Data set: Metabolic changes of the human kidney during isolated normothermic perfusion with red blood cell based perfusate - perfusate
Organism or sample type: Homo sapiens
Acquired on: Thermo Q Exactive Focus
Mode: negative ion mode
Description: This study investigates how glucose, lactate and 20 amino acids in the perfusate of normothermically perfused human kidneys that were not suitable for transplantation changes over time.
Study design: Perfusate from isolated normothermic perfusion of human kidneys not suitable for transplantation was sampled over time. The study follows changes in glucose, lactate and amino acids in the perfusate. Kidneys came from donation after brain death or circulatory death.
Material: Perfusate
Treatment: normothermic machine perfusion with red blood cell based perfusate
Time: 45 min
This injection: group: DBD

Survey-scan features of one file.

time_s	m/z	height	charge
748	158.939	4.7e5	-
748	141.062	8.6e5	-
749	78.959	4.1e5	-
749	140.972	9.0e5	-
749	403.000	4.1e5	-
750	87.009	9.9e5	-
750	198.943	5.5e5	-
751	141.061	9.8e5	-
751	120.038	8.7e5	-
751	178.972	4.0e5	-
751	602.854	3.8e5	-
752	416.866	2.6e6	-
752	382.926	2.6e6	1
752	264.926	4.1e5	-
752	278.941	2.6e7	1
752	360.944	8.2e6	-
752	442.948	3.3e6	1
752	464.930	2.0e6	-
752	194.906	1.2e6	-
752	524.951	9.9e5	1
752	551.032	4.8e5	-
752	155.032	4.3e5	-
752	520.851	4.0e5	-
752	300.923	4.1e6	1
752	546.932	1.1e6	-
752	450.085	7.6e5	-
752	388.029	7.1e5	-
752	580.872	5.8e5	-
752	628.935	5.0e5	-
753	172.958	1.5e6	-
753	498.869	1.2e6	1
753	140.971	7.4e5	-
754	225.024	5.8e5	-
754	127.001	4.0e6	-
754	181.009	1.8e7	-
754	122.022	2.2e6	-
754	89.024	1.7e6	-
754	209.004	6.3e5	-
755	141.017	3.9e8	1
755	223.020	4.6e7	1
755	263.012	8.8e6	1
755	387.026	6.3e6	-
755	345.015	4.8e6	1
755	116.928	3.5e6	-
755	368.976	8.3e5	-
755	197.942	5.5e5	-
755	305.023	2.1e7	1
755	410.987	1.9e6	-
755	427.018	1.4e6	1
755	492.990	7.9e5	-
755	574.993	5.2e5	-
755	133.051	4.8e5	-
755	509.021	4.4e5	-
755	117.929	4.0e5	-
755	532.087	3.5e5	-
755	469.029	1.7e6	1
755	361.947	4.5e5	-
756	450.979	4.6e5	-
756	99.006	1.2e7	1
756	142.996	2.6e6	-
756	328.984	2.6e6	1
756	101.981	5.8e5	-
756	291.007	4.3e5	-
756	224.999	4.3e5	-
756	486.912	3.6e5	-
756	404.908	6.0e5	-
756	144.975	4.8e5	-
757	182.013	7.7e5	-
757	140.972	9.8e5	-
757	141.063	7.0e5	-
758	280.945	4.6e5	-
758	352.945	4.6e5	-
758	258.986	3.8e5	-
759	141.061	9.4e5	-
759	246.981	5.3e6	-
759	428.103	1.3e6	-
759	286.973	1.2e6	1
759	340.915	7.2e5	-
760	141.063	6.8e5	-
760	78.958	4.7e5	-
760	140.973	8.6e5	-
761	78.959	3.9e5	-
763	270.942	5.7e5	-
765	176.983	1.0e6	-
765	140.973	5.7e5	-
766	258.913	1.2e6	-
766	368.081	1.1e6	-
766	162.960	5.4e5	-
766	204.970	2.0e6	1
766	302.902	3.6e5	-
766	78.958	3.9e5	-
767	218.920	4.5e5	-
769	100.985	1.1e6	-
769	146.966	8.9e5	-
772	236.931	7.7e5	-
772	292.926	6.3e5	-
777	146.046	9.0e5	1
777	147.030	3.7e5	-
778	175.060	8.7e5	1
780	357.103	6.7e5	-
780	78.958	3.5e5	-
781	165.019	2.2e6	-
781	121.029	4.6e5	-
781	78.958	3.4e5	-
782	291.083	1.4e6	1
783	288.072	1.9e6	1
784	191.019	5.3e6	-
785	192.023	3.7e5	1
786	78.958	3.6e5	-
794	92.034	4.7e5	-
801	350.920	7.9e6	-
810	92.034	4.9e5	-
811	462.042	8.5e5	-
945	89.024	1.5e6	-
948	92.034	5.0e5	-
959	184.136	1.4e6	1
960	173.104	5.0e5	-
980	145.098	1.3e6	-
1002	173.009	8.1e5	-
1052	120.038	9.7e5	-
1062	392.876	3.9e5	-
1092	121.031	7.2e5	-
1106	119.035	2.0e7	-
1113	274.882	3.7e6	-
1113	227.005	1.1e6	-
1115	275.882	3.8e5	-
1116	156.001	4.3e5	-
1116	112.985	5.8e5	-
1126	352.858	3.6e5	-
1128	252.934	2.1e6	-
1130	234.923	2.4e6	-
1130	330.911	7.5e5	-
1131	312.900	3.9e5	-
1136	346.099	9.9e6	-
1136	155.001	8.3e6	-
1136	166.983	2.3e6	-
1136	348.095	6.6e5	-
1138	343.994	4.2e5	-
1144	347.102	1.3e6	-
1154	194.906	1.1e7	-
1154	195.905	1.8e6	-
1154	272.883	1.0e6	-
1155	196.903	5.0e5	-
1156	288.073	2.2e6	-
1156	284.919	3.6e5	-
1157	315.041	5.3e5	-
1159	192.911	5.5e5	-
1162	291.083	5.4e5	-
1162	216.853	4.1e5	-
1179	166.054	3.3e6	-
1191	286.078	7.8e6	-
1191	247.990	3.5e5	-
1202	287.081	6.5e5	-
1213	94.980	4.5e6	-
1225	172.958	1.0e6	-
1225	235.953	9.9e5	-
1327	116.928	2.8e6	-
1348	200.119	5.2e5	1
1350	158.072	6.5e5	-
1350	117.929	3.5e5	1
1352	135.971	4.2e5	-
1356	212.075	5.2e6	1
1356	147.092	8.7e5	-
1356	216.853	4.8e5	-
1363	138.013	4.2e5	-
1369	186.103	1.7e6	-
1371	256.236	4.4e5	-
1371	134.894	1.3e6	-
1373	133.077	3.6e5	-
1374	117.004	4.1e5	-
1374	109.040	3.6e5	-
1374	136.891	3.4e5	-
1375	163.087	4.2e5	-
1375	149.072	3.9e5	-
1378	182.093	8.0e5	-
1378	82.030	2.4e6	-
1379	73.029	8.3e5	-
1380	255.233	2.6e6	-
1380	283.264	1.3e6	1
1380	115.007	1.2e6	-
1405	172.958	7.3e5	-
1412	116.928	6.7e6	-
1412	94.980	2.6e6	-
1412	134.894	2.5e6	-
1412	216.853	1.4e6	-
1412	194.906	1.2e6	-
1412	117.928	7.9e5	1
1412	136.891	7.2e5	-
1412	141.017	6.8e5	-
1412	186.103	5.8e5	1
1412	146.966	5.8e5	-
1412	182.093	5.3e5	1
1412	115.007	5.3e5	-
1412	349.073	3.6e5	1
1412	147.093	3.5e5	1
1412	161.913	1.1e6	-
1412	121.029	8.6e5	1
1412	248.973	7.8e5	1
1412	185.060	5.9e5	1
1412	213.055	5.2e5	1
1442	212.075	4.5e5	-
1445	243.899	5.8e5	-
1450	248.973	4.4e5	-
1472	248.973	5.3e5	1
1472	243.899	4.0e5	-
1480	248.973	5.5e5	-
1480	243.899	3.4e5	-
1489	248.973	1.5e6	-
1489	243.899	6.6e5	-
